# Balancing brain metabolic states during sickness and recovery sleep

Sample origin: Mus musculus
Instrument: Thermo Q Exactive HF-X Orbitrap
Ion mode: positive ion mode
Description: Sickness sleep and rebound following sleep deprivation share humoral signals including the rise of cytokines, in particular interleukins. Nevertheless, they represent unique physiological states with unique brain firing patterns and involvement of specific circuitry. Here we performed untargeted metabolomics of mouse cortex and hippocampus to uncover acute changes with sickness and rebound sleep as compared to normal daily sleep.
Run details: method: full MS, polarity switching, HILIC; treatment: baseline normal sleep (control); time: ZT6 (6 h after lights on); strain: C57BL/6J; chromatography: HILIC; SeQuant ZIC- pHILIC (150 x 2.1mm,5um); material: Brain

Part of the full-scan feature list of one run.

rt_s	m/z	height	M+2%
9	98.0713	1.4e6	-
9	140.0818	7.5e5	-
9	84.0556	5.3e5	-
9	137.0822	4.3e5	-
9	110.0713	4.0e5	-
9	97.0760	3.6e5	-
9	122.0713	3.5e5	-
9	152.0818	3.0e5	-
9	128.0818	2.8e5	-
9	126.0662	2.6e5	-
9	117.0658	2.6e5	-
9	167.0927	2.4e5	-
9	154.0975	1.9e5	-
9	131.0815	1.5e5	-
9	115.0867	1.4e5	-
21	85.0760	1.5e6	-
21	103.0866	3.5e5	-
26	98.0713	1.8e6	-
26	140.0819	8.6e5	-
26	137.0822	7.6e5	-
26	110.0713	6.9e5	-
26	122.0713	5.5e5	-
26	136.0870	3.5e5	-
26	126.0662	3.5e5	-
26	138.0662	3.0e5	-
26	152.0819	3.0e5	-
26	167.0928	3.0e5	-
26	125.0822	2.8e5	-
26	127.0866	2.5e5	-
26	176.0925	1.6e5	-
26	100.0505	1.6e5	-
26	115.0502	1.2e5	-
26	127.0502	1.2e5	-
34	212.0894	3.3e5	-
36	112.0869	1.7e6	-
36	97.0760	8.0e5	-
36	110.0713	7.9e5	-
36	126.1026	7.2e5	-
36	122.0713	5.6e5	-
36	111.0917	5.4e5	-
36	103.0866	5.0e5	-
36	136.0870	3.2e5	-
36	163.0978	3.1e5	-
36	109.0760	2.9e5	-
36	101.0346	2.1e5	-
36	99.0917	2.1e5	-
36	142.0975	1.5e5	-
36	130.0975	1.4e5	-
36	115.0502	1.2e5	-
36	123.0916	1.2e5	-
37	85.0760	2.0e6	-
37	84.0556	5.0e5	-
37	137.0822	3.9e5	-
37	125.0822	2.5e5	-
37	115.0866	1.7e5	-
38	98.0713	2.1e6	-
38	73.0760	1.1e6	-
38	140.0818	6.6e5	-
38	152.0818	2.6e5	-
38	131.0815	1.4e5	-
45	98.0712	9.3e5	-
45	137.0822	2.5e5	-
46	112.0869	8.1e5	-
46	110.0713	6.5e5	-
46	87.0553	2.5e5	-
52	85.0760	1.9e6	-
52	110.0712	7.2e5	-
52	122.0712	4.3e5	-
54	212.0984	6.6e5	-
58	85.0760	2.8e6	-
58	101.0345	2.2e5	-
58	167.0927	1.2e5	-
58	84.0807	1.2e5	-
69	128.1093	1.6e5	-
72	212.0704	2.2e5	-
72	212.1027	1.4e5	-
73	475.2967	7.1e5	-
73	492.3232	3.2e5	-
73	212.0893	2.6e5	-
73	359.4822	1.9e5	-
73	440.2671	1.8e5	-
73	419.2340	1.5e5	-
73	578.3596	1.3e5	-
73	757.4373	1.2e5	-
74	85.0760	2.0e6	-
74	112.0869	7.4e5	-
74	110.0713	5.4e5	-
74	103.0866	5.1e5	-
74	97.0760	4.7e5	-
74	126.1025	3.6e5	-
74	290.1888	3.5e5	-
74	384.5812	2.6e5	-
74	136.0869	2.5e5	-
74	212.1210	2.1e5	-
74	359.7333	1.7e5	-
74	568.4566	1.5e5	-
76	515.2892	2.5e6	3
76	98.0712	1.9e6	-
76	73.0760	1.0e6	-
76	140.0818	7.0e5	-
76	82.9892	6.1e5	-
76	84.0556	4.5e5	-
76	263.0077	4.2e5	-
76	710.3185	3.9e5	-
76	137.0822	3.4e5	-
76	117.0658	3.2e5	-
76	152.0818	2.8e5	-
76	836.5426	2.6e5	-
76	179.0927	2.5e5	-
76	126.0662	2.4e5	-
76	435.2811	2.1e5	-
76	154.0974	2.1e5	-
76	138.0661	2.0e5	-
76	350.2064	1.8e5	-
76	131.0815	1.5e5	-
76	540.4253	1.5e5	-
76	618.3523	1.5e5	-
76	184.1081	1.3e5	-
76	124.0159	1.3e5	-
76	460.2932	1.3e5	-
76	115.0865	1.3e5	-
76	530.3005	1.3e5	-
77	551.3338	1.8e6	4
77	352.2971	1.0e6	-
77	568.3601	3.2e5	-
77	532.3157	3.1e5	-
77	212.0902	2.9e5	-
77	532.3394	2.0e5	-
77	627.5343	1.8e5	-
78	449.1483	6.0e5	-
78	469.3283	5.6e5	-
78	554.3065	4.4e5	-
78	466.1750	3.5e5	-
78	343.1986	3.2e5	-
78	504.3081	1.8e5	-
78	181.0259	1.7e5	-
78	585.3734	1.7e5	-
78	546.3182	1.6e5	-
78	618.3757	1.2e5	-
79	293.1905	1.3e6	-
79	272.2217	1.1e6	-
79	299.1615	7.0e5	-
79	295.1901	4.4e5	-
79	297.2420	2.8e5	-
80	562.3499	5.2e5	-
81	417.1586	1.5e6	-
81	434.7794	4.0e5	-
82	141.0658	2.7e6	-
82	79.6074	1.1e6	-
82	680.4798	8.9e5	-
82	610.1836	6.9e5	-
82	702.2122	6.8e5	-
82	742.4984	6.6e5	-
82	768.5522	5.3e5	-
82	792.5532	4.6e5	-
82	255.1589	4.6e5	-
83	698.4986	3.1e6	-
83	663.4529	3.0e6	-
83	455.1807	2.7e6	-
83	178.8656	2.4e6	-
83	657.3741	2.2e6	-
83	178.8681	2.1e6	-
83	621.3099	2.1e6	-
83	79.6067	1.7e6	-
83	719.4234	1.7e6	-
83	536.1650	1.7e6	-
83	160.0797	1.7e6	-
83	715.5002	1.6e6	-
83	205.1221	1.6e6	-
83	371.1009	1.5e6	-
83	800.5044	1.4e6	-
83	638.3361	1.3e6	-
83	601.3115	1.3e6	-
83	735.3971	1.2e6	-
83	681.4713	1.1e6	-
83	641.3787	1.1e6	-
83	219.1700	1.0e6	-
83	118.2961	9.7e5	-
83	713.4363	8.9e5	-
83	728.4475	8.2e5	-
83	530.4411	7.8e5	-
83	762.4530	7.6e5	-
83	692.3077	7.3e5	-
83	118.2974	7.2e5	-
83	480.3152	5.7e5	-
83	179.1165	5.7e5	-
83	628.1942	4.6e5	-
85	531.2736	3.1e6	-
85	284.2799	2.8e6	-
85	597.5558	2.5e6	-
85	223.0635	2.0e6	-
85	741.6389	1.7e6	-
85	468.4405	1.4e6	-
85	163.1116	1.2e6	-
85	776.4678	1.1e6	-
85	279.2315	8.8e5	-
85	297.0819	8.5e5	-
85	355.0695	6.7e5	-
85	193.1587	4.8e5	-
86	296.2581	2.8e6	-
